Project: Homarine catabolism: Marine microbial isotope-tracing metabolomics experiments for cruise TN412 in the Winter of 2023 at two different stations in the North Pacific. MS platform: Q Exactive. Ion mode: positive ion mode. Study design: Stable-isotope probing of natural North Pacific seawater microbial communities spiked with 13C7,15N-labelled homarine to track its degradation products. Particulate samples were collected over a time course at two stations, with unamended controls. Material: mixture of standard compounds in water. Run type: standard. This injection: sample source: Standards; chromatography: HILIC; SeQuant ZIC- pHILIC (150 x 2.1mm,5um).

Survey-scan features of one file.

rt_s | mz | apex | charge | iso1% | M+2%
1029 | 269.163 | 6.6e4 | - | - | -
1032 | 75.056 | 2.6e5 | - | - | -
1032 | 95.050 | 2.1e5 | - | - | -
1032 | 112.062 | 9.1e4 | - | - | -
1032 | 97.040 | 4.6e4 | - | - | -
1033 | 98.995 | 6.8e4 | - | - | -
1033 | 96.056 | 3.8e4 | - | - | -
1033 | 120.056 | 3.2e4 | - | - | -
1033 | 159.022 | 3.1e4 | - | - | -
1033 | 140.082 | 2.6e4 | - | - | -
1037 | 77.039 | 6.7e4 | - | - | -
1037 | 125.020 | 8.2e4 | - | - | -
1037 | 71.030 | 3.5e4 | - | - | -
1038 | 178.963 | 2.8e4 | - | - | -
1039 | 334.090 | 3.1e4 | - | - | -
1042 | 123.117 | 2.7e4 | - | - | -
1042 | 195.088 | 2.7e4 | - | - | -
1043 | 170.027 | 3.6e4 | - | - | -
1046 | 116.002 | 1.8e5 | - | - | -
1047 | 75.056 | 2.5e5 | - | - | -
1047 | 98.978 | 3.6e4 | - | - | -
1048 | 95.050 | 2.3e5 | - | - | -
1048 | 77.039 | 7.6e4 | - | - | -
1048 | 163.076 | 3.0e4 | - | - | -
1049 | 94.546 | 1.3e5 | - | - | -
1049 | 118.035 | 1.7e5 | - | - | -
1050 | 93.070 | 6.5e4 | - | - | -
1050 | 124.051 | 3.1e4 | - | - | -
1051 | 136.022 | 9.7e4 | - | - | -
1051 | 228.233 | 3.6e4 | - | - | -
1051 | 197.995 | 3.2e4 | - | - | -
1051 | 115.076 | 2.7e4 | - | - | -
1053 | 415.982 | 2.9e4 | - | - | -
1053 | 502.915 | 2.8e4 | - | - | -
1054 | 178.123 | 2.9e4 | - | - | -
1058 | 239.985 | 6.0e4 | - | - | -
1058 | 150.027 | 3.6e4 | - | - | -
1058 | 159.008 | 2.9e4 | - | - | -
1058 | 229.950 | 2.9e4 | - | - | -
1059 | 308.991 | 3.4e4 | - | - | -
1060 | 102.022 | 2.3e5 | - | - | -
1060 | 239.965 | 2.7e4 | - | - | -
1062 | 83.061 | 2.3e5 | - | - | -
1062 | 60.058 | 4.7e4 | - | - | -
1063 | 164.136 | 2.9e4 | - | - | -
1063 | 62.061 | 2.5e5 | - | - | -
1064 | 95.050 | 2.1e5 | - | - | -
1065 | 98.072 | 2.0e5 | - | - | -
1068 | 523.896 | 2.9e4 | - | - | -
1075 | 100.076 | 1.6e5 | - | - | -
1075 | 112.062 | 1.1e5 | - | - | -
1075 | 89.060 | 2.8e4 | - | - | -
1075 | 126.066 | 2.8e4 | - | - | -
1078 | 90.526 | 9.9e4 | - | - | -
1080 | 102.022 | 2.5e5 | - | - | -
1081 | 95.050 | 2.4e5 | - | - | -
1081 | 102.092 | 1.3e5 | - | - | -
1082 | 116.953 | 2.8e4 | - | - | -
1083 | 312.113 | 3.9e4 | - | - | -
1085 | 88.076 | 2.4e5 | 1 | 8 | -
1085 | 336.326 | 2.8e4 | - | - | -
1086 | 83.061 | 2.4e5 | - | - | -
1088 | 324.077 | 2.9e4 | - | - | -
1089 | 118.035 | 1.7e5 | - | - | -
1091 | 73.533 | 5.6e4 | - | - | -
1091 | 497.919 | 2.7e4 | - | - | -
1092 | 91.055 | 8.3e4 | - | - | -
1092 | 229.950 | 2.9e4 | - | - | -
1093 | 92.037 | 2.2e5 | - | - | -
1095 | 95.050 | 2.5e5 | - | - | -
1095 | 94.546 | 1.3e5 | - | - | -
1095 | 138.066 | 3.1e4 | - | - | -
1095 | 99.988 | 3.0e4 | - | - | -
1096 | 88.076 | 2.2e5 | - | - | -
1096 | 242.020 | 3.7e4 | - | - | -
1096 | 141.091 | 3.1e4 | - | - | -
1096 | 120.056 | 2.8e4 | - | - | -
1098 | 77.039 | 8.0e4 | - | - | -
1099 | 143.107 | 2.7e4 | - | - | -
1100 | 67.055 | 2.8e4 | - | - | -
1101 | 95.050 | 2.3e5 | - | - | -
1103 | 93.022 | 7.5e4 | - | - | -
1103 | 392.288 | 2.7e4 | - | - | -
1108 | 72.045 | 2.7e4 | - | - | -
1108 | 153.091 | 2.7e4 | - | - | -
1109 | 324.077 | 3.1e4 | - | - | -
1111 | 60.045 | 2.1e5 | - | - | -
1113 | 177.055 | 4.7e4 | - | - | -
1114 | 92.037 | 2.5e5 | - | - | -
1114 | 102.034 | 9.8e4 | - | - | -
1117 | 400.244 | 2.7e4 | - | - | -
1119 | 95.050 | 2.1e5 | - | - | -
1119 | 232.984 | 6.0e4 | - | - | -
1121 | 62.061 | 2.1e5 | - | - | -
1121 | 210.109 | 5.5e4 | - | - | -
1122 | 84.081 | 9.0e4 | - | - | -
1126 | 130.086 | 1.9e5 | - | - | -
1126 | 171.102 | 2.7e4 | - | - | -
1127 | 140.004 | 2.6e5 | - | - | -
1127 | 94.546 | 1.5e5 | - | - | -
1127 | 144.052 | 2.9e4 | - | - | -
1131 | 98.072 | 1.9e5 | - | - | -
1134 | 77.039 | 6.7e4 | - | - | -
1138 | 74.061 | 8.6e4 | - | - | -
1139 | 116.002 | 1.9e5 | - | - | -
1139 | 98.985 | 2.7e4 | - | - | -
1141 | 101.028 | 3.8e4 | - | - | -
1142 | 448.952 | 4.0e4 | - | - | -
1143 | 360.907 | 3.7e4 | - | - | -
1143 | 441.913 | 3.2e4 | - | - | -
1144 | 303.902 | 1.7e5 | 1 | 15 | 15
1144 | 274.960 | 1.1e5 | - | - | -
1144 | 344.929 | 8.6e4 | 1 | 22 | -
1144 | 325.884 | 3.8e4 | - | - | -
1145 | 262.888 | 5.6e4 | - | - | -
1145 | 320.929 | 4.4e4 | - | - | -
1146 | 83.061 | 2.4e5 | - | - | -
1146 | 319.880 | 3.2e4 | - | - | -
1148 | 92.037 | 2.3e5 | - | - | -
1148 | 77.039 | 7.1e4 | - | - | -
1148 | 321.913 | 5.4e4 | - | - | -
1150 | 324.078 | 3.1e4 | - | - | -
1151 | 95.050 | 2.4e5 | - | - | -
1151 | 226.180 | 2.8e4 | - | - | -
1151 | 173.081 | 2.7e4 | - | - | -
1153 | 234.186 | 2.7e4 | - | - | -
1154 | 94.546 | 1.1e5 | - | - | -
1154 | 304.248 | 3.9e4 | - | - | -
1154 | 166.071 | 3.6e4 | - | - | -
1156 | 119.090 | 2.7e4 | - | - | -
1157 | 102.034 | 9.2e4 | - | - | -
1157 | 113.071 | 5.8e4 | - | - | -
1158 | 77.039 | 6.6e4 | - | - | -
1158 | 71.030 | 3.9e4 | - | - | -
1158 | 101.028 | 3.7e4 | - | - | -
1161 | 129.077 | 2.9e4 | - | - | -
1163 | 62.061 | 2.1e5 | - | - | -
1167 | 94.546 | 1.0e5 | - | - | -
1167 | 83.038 | 6.9e4 | - | - | -
1168 | 99.532 | 1.0e5 | - | - | -
1168 | 124.051 | 3.0e4 | - | - | -
1169 | 112.062 | 5.9e4 | - | - | -
1169 | 103.087 | 3.3e4 | - | - | -
1169 | 120.056 | 2.7e4 | - | - | -
1170 | 219.109 | 3.5e4 | - | - | -
1171 | 176.116 | 4.3e4 | - | - | -
1171 | 118.986 | 2.9e4 | - | - | -
1171 | 195.088 | 2.7e4 | - | - | -
1172 | 88.076 | 2.3e5 | - | - | -
1172 | 158.093 | 4.0e4 | - | - | -
1172 | 116.953 | 2.9e4 | - | - | -
1172 | 98.978 | 2.9e4 | - | - | -
1173 | 95.050 | 2.6e5 | - | - | -
1173 | 130.098 | 3.5e4 | - | - | -
1174 | 116.071 | 5.9e4 | - | - | -
1175 | 238.115 | 5.0e4 | - | - | -
1176 | 90.092 | 1.0e5 | - | - | -
1178 | 110.072 | 5.7e4 | - | - | -
1179 | 98.072 | 1.9e5 | - | - | -
1180 | 140.004 | 2.4e5 | - | - | -
1182 | 83.038 | 7.4e4 | - | - | -
1182 | 167.068 | 3.0e4 | - | - | -
1188 | 140.004 | 2.5e5 | - | - | -
1188 | 60.065 | 7.2e4 | - | - | -
1188 | 149.117 | 2.8e4 | - | - | -
1189 | 337.899 | 3.3e4 | - | - | -
1190 | 98.072 | 1.8e5 | - | - | -
1190 | 400.895 | 3.3e4 | - | - | -
1192 | 101.028 | 4.0e4 | - | - | -
1193 | 118.035 | 1.9e5 | - | - | -
1193 | 114.956 | 1.8e5 | - | - | -
1193 | 77.039 | 8.4e4 | - | - | -
1193 | 367.094 | 7.7e4 | - | - | -
1194 | 60.045 | 2.3e5 | - | - | -
1194 | 91.042 | 4.5e4 | - | - | -
1194 | 196.961 | 3.2e4 | - | - | -
1196 | 197.995 | 3.3e4 | - | - | -
1197 | 220.920 | 3.5e4 | - | - | -
1197 | 112.051 | 2.8e4 | - | - | -
1198 | 157.029 | 8.9e4 | - | - | -
1199 | 159.016 | 8.8e4 | - | - | -
1199 | 167.068 | 3.2e4 | - | - | -
1199 | 123.117 | 2.9e4 | - | - | -
1201 | 319.115 | 3.3e4 | - | - | -
1202 | 83.061 | 2.4e5 | - | - | -
1205 | 352.981 | 3.1e4 | - | - | -
1205 | 167.107 | 3.0e4 | - | - | -
1207 | 94.547 | 8.6e4 | - | - | -
1208 | 118.035 | 1.9e5 | - | - | -
1210 | 125.020 | 7.0e4 | - | - | -
1210 | 279.159 | 4.8e4 | - | - | -
1210 | 186.186 | 2.7e4 | - | - | -
1211 | 213.973 | 3.0e4 | - | - | -
1212 | 253.953 | 3.4e4 | - | - | -
1212 | 234.186 | 2.7e4 | - | - | -
1214 | 99.532 | 9.5e4 | - | - | -
1214 | 124.051 | 3.0e4 | - | - | -
1216 | 152.128 | 2.7e4 | - | - | -
1217 | 144.031 | 2.8e4 | - | - | -
1218 | 392.288 | 3.7e4 | - | - | -
1220 | 83.061 | 2.1e5 | - | - | -
1220 | 98.072 | 2.1e5 | - | - | -
1220 | 85.077 | 1.2e5 | - | - | -
1221 | 88.076 | 2.3e5 | - | - | -
1226 | 140.004 | 2.5e5 | - | - | -
1226 | 100.076 | 1.4e5 | - | - | -
1226 | 116.989 | 7.3e4 | - | - | -
1227 | 94.546 | 1.2e5 | - | - | -
1227 | 102.034 | 9.2e4 | - | - | -
1228 | 112.051 | 3.4e4 | - | - | -
1229 | 72.082 | 9.2e4 | - | - | -
1229 | 125.020 | 8.1e4 | - | - | -
1229 | 88.024 | 2.7e4 | - | - | -
1230 | 498.951 | 2.7e4 | - | - | -
1232 | 83.061 | 1.8e5 | - | - | -
1232 | 140.004 | 2.5e5 | - | - | -
1233 | 116.017 | 2.9e4 | - | - | -
1234 | 142.996 | 3.7e4 | - | - | -
1234 | 171.138 | 2.9e4 | - | - | -
1236 | 60.045 | 2.3e5 | - | - | -
1236 | 71.030 | 3.6e4 | - | - | -
1238 | 87.092 | 2.9e4 | - | - | -
1239 | 140.004 | 2.5e5 | - | - | -
1239 | 101.071 | 6.4e4 | - | - | -
1240 | 88.076 | 2.4e5 | - | - | -
1240 | 83.038 | 7.2e4 | - | - | -
1240 | 85.077 | 5.5e4 | - | - | -
1241 | 503.913 | 2.7e4 | - | - | -
1243 | 140.004 | 2.5e5 | - | - | -
1244 | 215.089 | 8.3e4 | - | - | -
1244 | 145.935 | 2.7e4 | - | - | -
1244 | 114.956 | 1.8e5 | - | - | -
1244 | 91.055 | 8.5e4 | - | - | -
1244 | 115.964 | 2.9e4 | - | - | -
1246 | 83.061 | 1.9e5 | - | - | -
1246 | 253.965 | 5.4e4 | - | - | -
1246 | 269.035 | 4.5e4 | - | - | -
1247 | 74.061 | 1.3e5 | - | - | -
1249 | 124.051 | 3.7e4 | - | - | -
1250 | 60.065 | 4.6e4 | - | - | -
1251 | 98.072 | 2.3e5 | - | - | -
1251 | 149.060 | 3.6e4 | - | - | -
1254 | 96.081 | 3.4e4 | - | - | -
1255 | 128.954 | 6.4e4 | - | - | -
1255 | 95.025 | 2.7e4 | - | - | -
1258 | 94.546 | 1.1e5 | - | - | -
1260 | 272.970 | 3.0e4 | - | - | -
1261 | 134.964 | 2.7e4 | - | - | -
1267 | 102.034 | 9.8e4 | - | - | -
1269 | 140.004 | 2.5e5 | - | - | -
1270 | 83.061 | 2.0e5 | - | - | -
1270 | 93.022 | 8.4e4 | - | - | -
1271 | 90.526 | 1.0e5 | - | - | -
1273 | 169.122 | 3.5e4 | - | - | -
1273 | 71.030 | 3.1e4 | - | - | -
1273 | 308.991 | 2.8e4 | - | - | -
1274 | 77.039 | 7.4e4 | - | - | -
1277 | 98.072 | 1.9e5 | - | - | -
1277 | 105.045 | 3.7e4 | - | - | -
1280 | 143.040 | 7.9e4 | - | - | -
1280 | 83.038 | 5.5e4 | - | - | -
1283 | 217.107 | 6.0e4 | - | - | -
1283 | 94.546 | 1.2e5 | - | - | -
1285 | 178.986 | 3.2e4 | - | - | -
1286 | 102.022 | 2.5e5 | - | - | -
1286 | 98.072 | 2.0e5 | - | - | -
1286 | 111.040 | 8.2e4 | - | - | -
1286 | 139.988 | 3.3e4 | - | - | -
1287 | 91.055 | 7.2e4 | - | - | -
1287 | 212.986 | 2.7e4 | - | - | -
1290 | 166.071 | 2.8e4 | - | - | -
1291 | 94.546 | 1.1e5 | - | - | -
1297 | 83.061 | 2.3e5 | - | - | -
1297 | 239.965 | 2.8e4 | - | - | -
1298 | 74.061 | 1.6e5 | - | - | -
1298 | 247.961 | 3.7e4 | - | - | -
1300 | 166.098 | 2.8e4 | - | - | -
1300 | 234.186 | 2.8e4 | - | - | -
1306 | 155.107 | 2.8e4 | - | - | -
1310 | 85.077 | 1.8e5 | - | - | -
1310 | 124.087 | 1.1e5 | - | - | -
1310 | 103.087 | 9.4e4 | - | - | -
1310 | 165.064 | 3.0e4 | - | - | -
1311 | 94.546 | 1.1e5 | - | - | -
1312 | 111.040 | 6.6e4 | - | - | -
1314 | 110.072 | 7.0e4 | - | - | -
1316 | 97.065 | 3.0e4 | - | - | -
1318 | 140.004 | 2.5e5 | - | - | -
1318 | 105.045 | 3.5e4 | - | - | -
1326 | 140.004 | 2.4e5 | - | - | -
1326 | 137.984 | 3.5e4 | - | - | -
1326 | 123.117 | 3.0e4 | - | - | -
1330 | 228.196 | 1.0e5 | - | - | -
1332 | 94.546 | 1.0e5 | - | - | -
1332 | 111.040 | 8.5e4 | - | - | -
1332 | 176.093 | 5.1e4 | - | - | -
1333 | 98.072 | 2.2e5 | - | - | -
1334 | 142.004 | 3.6e4 | - | - | -
1335 | 223.097 | 3.9e4 | - | - | -
1335 | 88.024 | 2.7e4 | - | - | -
1337 | 284.295 | 2.8e4 | - | - | -
1341 | 98.072 | 2.4e5 | - | - | -
1344 | 88.024 | 3.2e4 | - | - | -
1345 | 83.061 | 2.1e5 | - | - | -
1345 | 307.957 | 2.8e4 | - | - | -
1347 | 77.039 | 8.0e4 | - | - | -
1349 | 83.061 | 2.4e5 | - | - | -
1349 | 140.004 | 2.1e5 | - | - | -
1349 | 308.991 | 2.9e4 | - | - | -
1351 | 73.077 | 1.4e5 | - | - | -
1351 | 141.114 | 9.7e4 | - | - | -
1351 | 87.092 | 9.6e4 | - | - | -
1351 | 62.983 | 3.8e4 | - | - | -
1351 | 148.097 | 2.8e4 | - | - | -
1351 | 156.077 | 2.7e4 | - | - | -
1353 | 92.037 | 1.4e5 | - | - | -
1353 | 94.546 | 1.3e5 | - | - | -
1354 | 100.076 | 1.8e5 | - | - | -
1355 | 88.076 | 2.4e5 | 1 | 7 | -
1355 | 84.056 | 1.3e5 | - | - | -
1355 | 112.062 | 1.1e5 | - | - | -
1355 | 97.040 | 6.6e4 | - | - | -
1355 | 96.045 | 5.2e4 | - | - | -
1355 | 120.056 | 3.1e4 | - | - | -
1355 | 144.138 | 2.7e4 | - | - | -
1356 | 111.081 | 2.8e4 | - | - | -
1357 | 128.954 | 9.3e4 | - | - | -
1357 | 123.055 | 4.6e4 | - | - | -
1357 | 91.042 | 3.8e4 | - | - | -
1357 | 73.040 | 2.7e4 | - | - | -
1358 | 83.061 | 2.4e5 | - | - | -
1358 | 73.077 | 1.4e5 | - | - | -
1358 | 87.092 | 7.2e4 | - | - | -
1358 | 62.983 | 4.6e4 | - | - | -
1360 | 91.055 | 6.6e4 | - | - | -
1360 | 117.103 | 2.7e4 | - | - | -
1360 | 392.288 | 2.7e4 | - | - | -
1361 | 110.072 | 1.2e5 | - | - | -
1361 | 122.072 | 1.0e5 | - | - | -
1361 | 126.066 | 6.2e4 | - | - | -
1361 | 95.019 | 4.8e4 | - | - | -
1361 | 89.035 | 2.7e4 | - | - | -
1362 | 124.087 | 1.1e5 | - | - | -
1364 | 125.071 | 7.9e4 | - | - | -
1364 | 124.051 | 4.6e4 | - | - | -
1365 | 85.052 | 2.7e4 | - | - | -
1366 | 131.082 | 2.9e4 | - | - | -
1367 | 100.087 | 2.0e5 | - | - | -
1367 | 73.077 | 2.0e5 | - | - | -
1367 | 87.092 | 1.2e5 | - | - | -
1367 | 141.114 | 1.0e5 | - | - | -
1367 | 62.983 | 7.7e4 | - | - | -
1367 | 111.092 | 6.3e4 | - | - | -
1367 | 71.061 | 6.0e4 | - | - | -
1367 | 116.082 | 4.1e4 | - | - | -
1367 | 101.108 | 4.0e4 | - | - | -
1367 | 154.098 | 3.1e4 | - | - | -
1367 | 367.094 | 3.0e4 | - | - | -
1367 | 130.098 | 3.0e4 | - | - | -
1368 | 136.087 | 4.3e4 | - | - | -
1369 | 88.076 | 2.3e5 | - | - | -
1369 | 149.082 | 3.4e4 | - | - | -
1369 | 178.123 | 2.7e4 | - | - | -
1370 | 128.954 | 2.0e5 | - | - | -
1370 | 111.056 | 8.5e4 | - | - | -
1370 | 166.098 | 2.7e4 | - | - | -
1371 | 165.067 | 2.4e5 | - | - | -
1374 | 119.082 | 4.2e4 | - | - | -
1374 | 108.056 | 4.0e4 | - | - | -
1374 | 151.098 | 2.8e4 | - | - | -
1375 | 114.956 | 2.0e5 | - | - | -
1375 | 215.089 | 8.4e4 | - | - | -
1375 | 328.978 | 5.2e4 | - | - | -
1376 | 88.024 | 3.0e4 | - | - | -
1377 | 77.039 | 1.1e5 | - | - | -
1378 | 501.914 | 5.5e4 | - | - | -
1378 | 154.098 | 2.8e4 | - | - | -
1378 | 142.048 | 2.7e4 | - | - | -
1379 | 83.038 | 7.4e4 | - | - | -
1379 | 167.047 | 6.2e4 | - | - | -
1380 | 88.024 | 3.4e4 | - | - | -
1382 | 100.087 | 1.6e5 | - | - | -
1382 | 128.954 | 1.2e5 | - | - | -
1382 | 141.114 | 1.2e5 | - | - | -
1382 | 87.092 | 1.1e5 | - | - | -
1382 | 102.034 | 1.1e5 | - | - | -
1382 | 69.045 | 9.0e4 | - | - | -
1382 | 233.981 | 6.3e4 | - | - | -
1382 | 162.076 | 3.5e4 | - | - | -
1382 | 131.082 | 2.9e4 | - | - | -
1382 | 320.109 | 2.9e4 | - | - | -
1382 | 101.108 | 2.8e4 | - | - | -
1383 | 104.071 | 2.2e5 | - | - | -
1383 | 61.049 | 3.6e4 | - | - | -
1383 | 242.020 | 3.3e4 | - | - | -
1384 | 84.056 | 1.6e5 | - | - | -
1384 | 201.039 | 6.0e4 | - | - | -
1384 | 119.090 | 3.1e4 | - | - | -
1384 | 138.028 | 2.8e4 | - | - | -
1385 | 231.983 | 1.9e5 | - | - | -
